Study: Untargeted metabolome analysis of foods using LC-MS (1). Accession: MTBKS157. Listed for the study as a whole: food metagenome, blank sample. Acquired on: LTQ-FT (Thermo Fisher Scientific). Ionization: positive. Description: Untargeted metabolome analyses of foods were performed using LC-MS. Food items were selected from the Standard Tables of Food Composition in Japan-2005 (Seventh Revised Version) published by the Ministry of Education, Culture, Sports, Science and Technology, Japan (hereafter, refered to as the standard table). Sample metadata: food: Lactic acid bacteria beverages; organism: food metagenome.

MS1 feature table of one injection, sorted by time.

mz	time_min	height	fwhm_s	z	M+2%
843.096	5.24	7.1e3	21	-	-
964.821	5.24	7.0e3	60	-	-
1124.099	5.24	6.2e3	14	-	-
516.971	5.24	4.9e3	21	-	-
1127.616	5.24	3.8e3	11	-	-
847.061	5.24	3.0e3	15	-	-
962.235	5.28	5.8e3	21	-	-
967.409	5.28	5.3e3	13	-	-
481.136	5.28	4.5e3	17	-	-
204.086	5.28	3.4e3	44	-	-
962.251	5.31	6.5e3	29	-	-
563.832	5.31	4.3e3	18	-	-
172.169	5.34	9.6e3	60	-	-
518.459	5.37	3.8e3	87	-	-
1127.641	5.40	4.2e3	60	-	-
610.563	5.40	4.1e3	58	-	-
562.947	5.44	6.8e3	22	-	-
614.739	5.44	6.1e3	101	-	-
967.423	5.44	5.3e3	12	-	-
563.828	5.44	4.3e3	54	-	-
460.337	5.44	3.6e3	31	-	-
195.087	5.44	3.2e3	8	-	-
677.021	5.47	5.6e3	137	-	-
391.283	5.54	2.7e4	242	-	-
283.263	5.54	5.2e3	226	-	-
436.341	5.57	1.0e4	168	1	-
562.951	5.57	6.5e3	114	-	-
612.643	5.57	6.0e3	49	-	-
671.959	5.57	3.1e3	13	-	-
747.085	5.61	5.8e3	39	-	-
1122.352	5.61	3.5e3	18	-	-
481.130	5.65	3.7e3	20	-	-
562.070	5.70	6.1e3	160	-	-
959.682	5.70	4.7e3	16	-	-
561.194	5.80	5.4e3	89	-	-
748.637	5.84	3.9e3	22	-	-
967.418	5.88	6.4e3	46	-	-
959.665	5.88	5.6e3	22	-	-
227.982	5.88	4.2e3	93	-	-
460.343	5.88	3.9e3	36	-	-
